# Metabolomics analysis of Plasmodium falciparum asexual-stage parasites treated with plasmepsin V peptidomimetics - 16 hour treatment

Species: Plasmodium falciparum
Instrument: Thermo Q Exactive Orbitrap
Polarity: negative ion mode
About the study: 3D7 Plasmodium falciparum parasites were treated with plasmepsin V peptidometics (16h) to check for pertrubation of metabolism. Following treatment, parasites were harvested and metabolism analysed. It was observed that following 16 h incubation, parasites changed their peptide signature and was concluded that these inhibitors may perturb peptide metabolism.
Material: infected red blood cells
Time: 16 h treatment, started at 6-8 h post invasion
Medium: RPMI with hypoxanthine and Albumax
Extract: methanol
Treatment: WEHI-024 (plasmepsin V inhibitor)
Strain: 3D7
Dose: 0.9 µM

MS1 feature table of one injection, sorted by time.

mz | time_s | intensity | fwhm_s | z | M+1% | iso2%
224.916 | 745 | 5.4e4 | 91 | - | - | -
111.020 | 746 | 1.2e5 | 16 | - | - | -
206.047 | 747 | 2.1e5 | 182 | - | - | -
342.077 | 747 | 1.3e5 | 13 | - | - | -
290.029 | 749 | 1.5e5 | 59 | - | - | -
587.367 | 749 | 4.4e4 | 17 | 1 | 40 | -
250.037 | 750 | 1.7e5 | 127 | - | - | -
260.114 | 750 | 9.2e4 | 16 | - | - | -
262.907 | 751 | 1.1e5 | 65 | - | - | -
531.255 | 751 | 4.5e4 | 91 | - | - | -
291.895 | 752 | 6.5e4 | 15 | - | - | -
394.851 | 753 | 9.6e4 | 19 | - | - | -
306.897 | 753 | 5.7e4 | 30 | - | - | -
253.087 | 753 | 1.9e5 | 15 | - | - | -
275.068 | 754 | 5.1e4 | 12 | - | - | -
238.913 | 754 | 4.5e4 | 12 | - | - | -
328.879 | 755 | 1.3e5 | 72 | - | - | -
158.944 | 755 | 4.7e4 | 40 | - | - | -
245.043 | 756 | 8.9e4 | 15 | - | - | -
572.081 | 756 | 6.9e4 | 13 | - | - | -
320.093 | 756 | 4.2e4 | 14 | - | - | -
220.119 | 757 | 6.2e4 | 17 | - | - | -
246.981 | 757 | 5.7e4 | 14 | - | - | -
453.970 | 758 | 9.4e4 | 22 | - | - | -
190.072 | 758 | 4.5e4 | 12 | - | - | -
519.941 | 759 | 7.2e4 | 21 | - | - | -
158.119 | 759 | 5.1e4 | 15 | - | - | -
472.089 | 759 | 4.6e4 | 16 | 1 | 17 | -
222.098 | 760 | 1.6e5 | 16 | 1 | 7 | -
151.061 | 760 | 1.5e5 | 14 | 1 | 6 | -
119.050 | 760 | 5.6e4 | 129 | - | - | -
225.000 | 760 | 4.6e4 | 14 | - | - | -
101.024 | 762 | 7.8e4 | 19 | - | - | -
570.267 | 762 | 6.2e4 | 93 | - | - | -
161.046 | 763 | 1.6e5 | 32 | - | - | -
309.017 | 763 | 7.3e4 | 18 | - | - | -
179.073 | 763 | 6.3e4 | 28 | - | - | -
391.092 | 763 | 5.7e4 | 17 | - | - | -
263.012 | 763 | 5.3e4 | 17 | - | - | -
212.057 | 763 | 4.6e4 | 40 | - | - | -
144.103 | 763 | 4.5e4 | 12 | - | - | -
212.075 | 763 | 4.2e4 | 88 | - | - | -
241.031 | 764 | 1.1e5 | 28 | - | - | -
413.137 | 764 | 9.7e4 | 19 | - | - | -
347.159 | 764 | 5.0e4 | 9 | - | - | -
359.120 | 764 | 4.4e4 | 9 | - | - | -
429.951 | 764 | 4.3e4 | 20 | - | - | -
631.394 | 765 | 1.9e5 | 26 | - | - | -
405.104 | 765 | 1.7e5 | 13 | - | - | -
632.401 | 765 | 1.3e5 | 14 | - | - | -
301.995 | 765 | 7.4e4 | 19 | - | - | -
341.988 | 765 | 7.2e4 | 20 | - | - | -
382.112 | 765 | 6.2e4 | 13 | - | - | -
426.076 | 765 | 4.8e4 | 13 | - | - | -
263.038 | 765 | 4.4e4 | 30 | - | - | -
383.122 | 766 | 2.0e5 | 11 | 1 | 19 | -
413.977 | 766 | 1.8e5 | 21 | 1 | 14 | -
447.953 | 766 | 4.6e4 | 20 | - | - | -
435.119 | 766 | 4.6e4 | 19 | - | - | -
391.155 | 767 | 1.2e5 | 14 | 1 | 22 | -
741.504 | 767 | 1.2e5 | 124 | 1 | 25 | -
427.086 | 767 | 9.5e4 | 14 | - | - | -
467.079 | 767 | 7.6e4 | 13 | 1 | 29 | -
258.015 | 767 | 7.1e4 | 17 | - | - | -
404.094 | 767 | 5.8e4 | 14 | - | - | -
236.024 | 767 | 5.4e4 | 16 | - | - | -
569.265 | 768 | 1.3e5 | 111 | - | - | -
533.050 | 768 | 6.5e4 | 14 | 1 | 31 | -
406.108 | 768 | 5.2e4 | 10 | - | - | -
633.404 | 768 | 4.7e4 | 12 | - | - | -
407.961 | 769 | 5.8e4 | 15 | - | - | -
179.084 | 769 | 4.2e4 | 4 | - | - | -
629.378 | 770 | 9.8e4 | 25 | - | - | -
663.338 | 770 | 8.5e4 | 14 | 1 | 34 | -
323.987 | 770 | 7.5e4 | 20 | - | - | -
391.995 | 770 | 4.3e4 | 21 | - | - | -
218.023 | 771 | 7.1e4 | 16 | - | - | -
363.979 | 771 | 5.0e4 | 17 | - | - | -
232.983 | 773 | 1.5e5 | 14 | - | - | -
272.976 | 773 | 7.8e4 | 15 | - | - | -
338.948 | 773 | 6.6e4 | 14 | - | - | -
364.119 | 774 | 7.0e4 | 23 | - | - | -
630.381 | 775 | 4.3e4 | 22 | - | - | -
179.082 | 778 | 4.9e4 | 4 | - | - | -
236.078 | 779 | 1.3e5 | 15 | - | - | -
307.003 | 779 | 7.4e4 | 29 | - | - | -
199.023 | 779 | 4.8e4 | 25 | - | - | -
87.009 | 780 | 1.2e5 | 26 | - | - | -
440.016 | 781 | 5.3e4 | 13 | - | - | -
394.851 | 782 | 6.1e4 | 30 | - | - | -
176.057 | 782 | 5.2e4 | 16 | - | - | -
312.070 | 784 | 2.4e5 | 15 | 1 | 15 | -
288.120 | 784 | 1.4e5 | 15 | 1 | 7 | -
193.123 | 784 | 4.3e4 | 28 | - | - | -
334.052 | 785 | 1.1e5 | 14 | - | - | -
164.038 | 787 | 1.4e5 | 6 | - | - | -
382.136 | 787 | 1.2e5 | 13 | - | - | -
281.088 | 787 | 1.1e5 | 15 | - | - | -
418.035 | 787 | 7.6e4 | 13 | - | - | -
172.958 | 787 | 6.8e4 | 46 | - | - | -
243.049 | 788 | 8.1e4 | 17 | - | - | -
366.079 | 788 | 5.6e4 | 14 | - | - | -
344.097 | 788 | 5.3e4 | 16 | - | - | -
404.118 | 788 | 4.2e4 | 15 | - | - | -
227.079 | 789 | 6.3e4 | 13 | - | - | -
263.077 | 789 | 6.3e4 | 15 | - | - | -
761.482 | 790 | 4.4e4 | 71 | - | - | -
352.082 | 791 | 8.2e4 | 13 | - | - | -
410.825 | 791 | 4.5e4 | 25 | - | - | -
548.312 | 791 | 4.2e4 | 50 | - | - | -
310.878 | 792 | 1.5e5 | 29 | - | - | -
350.870 | 792 | 7.8e4 | 28 | - | - | -
416.842 | 792 | 6.5e4 | 29 | - | - | -
393.957 | 795 | 4.5e4 | 21 | - | - | -
344.853 | 796 | 6.1e4 | 26 | - | - | -
288.897 | 796 | 4.9e4 | 22 | - | - | -
90.971 | 797 | 1.2e5 | 79 | - | - | -
89.024 | 797 | 6.8e4 | 22 | - | - | -
113.024 | 797 | 4.6e4 | 17 | - | - | -
154.062 | 797 | 4.5e4 | 33 | - | - | -
326.852 | 798 | 7.3e4 | 23 | - | - | -
333.050 | 798 | 5.6e4 | 13 | - | - | -
238.889 | 799 | 1.1e5 | 28 | - | - | -
143.035 | 799 | 8.9e4 | 29 | - | - | -
351.060 | 799 | 6.3e4 | 14 | - | - | -
245.078 | 799 | 6.1e4 | 15 | - | - | -
489.972 | 799 | 5.0e4 | 12 | - | - | -
327.985 | 799 | 4.8e4 | 25 | - | - | -
430.013 | 799 | 4.3e4 | 13 | - | - | -
139.040 | 799 | 1.1e5 | 15 | - | - | -
175.072 | 799 | 9.4e4 | 17 | - | - | -
275.075 | 799 | 7.8e4 | 15 | - | - | -
266.011 | 799 | 6.7e4 | 24 | - | - | -
423.995 | 799 | 4.5e4 | 13 | - | - | -
511.958 | 799 | 4.4e4 | 13 | - | - | -
156.952 | 800 | 7.3e4 | 29 | - | - | -
390.020 | 801 | 1.3e5 | 14 | 1 | 13 | -
158.535 | 801 | 4.7e4 | 11 | - | - | -
467.994 | 801 | 4.4e4 | 13 | - | - | -
260.880 | 802 | 9.7e4 | 22 | - | - | -
405.993 | 802 | 8.8e4 | 12 | - | - | -
340.059 | 802 | 6.7e4 | 16 | - | - | -
557.144 | 802 | 4.2e4 | 13 | - | - | -
384.012 | 803 | 1.7e5 | 14 | 1 | 13 | -
402.013 | 803 | 4.5e4 | 11 | - | - | -
96.970 | 804 | 1.1e5 | 65 | - | - | -
182.931 | 804 | 9.5e4 | 31 | - | - | -
617.356 | 804 | 9.0e4 | 16 | - | - | -
134.048 | 804 | 8.8e4 | 17 | - | - | -
319.080 | 804 | 6.3e4 | 18 | - | - | -
220.887 | 805 | 1.6e5 | 26 | - | - | -
260.071 | 805 | 1.5e5 | 16 | 1 | 14 | -
200.942 | 805 | 1.1e5 | 28 | - | - | -
138.942 | 806 | 2.2e5 | 32 | - | - | -
693.122 | 806 | 4.4e4 | 9 | - | - | -
1009.168 | 807 | 7.8e4 | 9 | 1 | 43 | -
200.998 | 807 | 4.2e4 | 12 | - | - | -
248.033 | 808 | 5.3e4 | 15 | - | - | -
1031.149 | 808 | 5.1e4 | 11 | - | - | -
740.051 | 810 | 1.9e5 | 13 | 1 | 28 | 17
724.079 | 810 | 1.5e5 | 14 | 1 | 32 | -
647.388 | 810 | 9.8e4 | 12 | 1 | 37 | -
215.033 | 810 | 5.9e4 | 13 | - | - | -
873.193 | 810 | 5.7e4 | 14 | - | - | -
357.088 | 810 | 4.7e4 | 8 | - | - | -
706.067 | 810 | 4.2e4 | 6 | - | - | -
578.010 | 811 | 2.4e5 | 13 | - | - | -
562.036 | 811 | 2.1e5 | 14 | 1 | 18 | -
722.047 | 811 | 7.7e4 | 16 | 1 | 38 | -
243.046 | 811 | 7.1e4 | 13 | - | - | -
762.034 | 811 | 6.8e4 | 13 | 1 | 34 | -
172.917 | 812 | 1.0e5 | 29 | - | - | -
756.025 | 812 | 9.5e4 | 12 | 1 | 41 | 59
993.660 | 812 | 5.0e4 | 6 | 2 | 80 | -
154.916 | 812 | 4.8e4 | 20 | - | - | -
778.009 | 812 | 4.3e4 | 13 | - | - | -
840.008 | 812 | 4.1e4 | 10 | - | - | -
166.023 | 813 | 2.0e5 | 89 | - | - | -
125.900 | 813 | 1.4e5 | 29 | - | - | -
123.902 | 814 | 2.2e5 | 186 | - | - | -
195.032 | 814 | 1.2e5 | 17 | - | - | -
195.075 | 814 | 7.6e4 | 9 | - | - | -
882.139 | 815 | 8.9e4 | 8 | - | - | -
233.007 | 815 | 6.7e4 | 12 | - | - | -
721.064 | 815 | 4.8e4 | 10 | - | - | -
181.045 | 815 | 4.5e4 | 6 | - | - | -
212.874 | 815 | 4.2e4 | 12 | - | - | -
237.029 | 816 | 6.5e4 | 13 | - | - | -
858.163 | 816 | 5.7e4 | 7 | - | - | -
274.994 | 816 | 4.4e4 | 10 | - | - | -
844.185 | 817 | 1.8e5 | 12 | 1 | 41 | -
391.109 | 817 | 8.7e4 | 13 | - | - | -
196.900 | 817 | 5.2e4 | 8 | - | - | -
211.084 | 817 | 4.3e4 | 13 | - | - | -
324.992 | 817 | 4.1e4 | 11 | - | - | -
259.020 | 818 | 1.2e5 | 11 | - | - | -
278.983 | 818 | 5.4e4 | 8 | - | - | -
736.035 | 819 | 1.4e5 | 11 | - | - | -
738.033 | 819 | 9.2e4 | 10 | - | - | -
241.027 | 819 | 8.6e4 | 11 | - | - | -
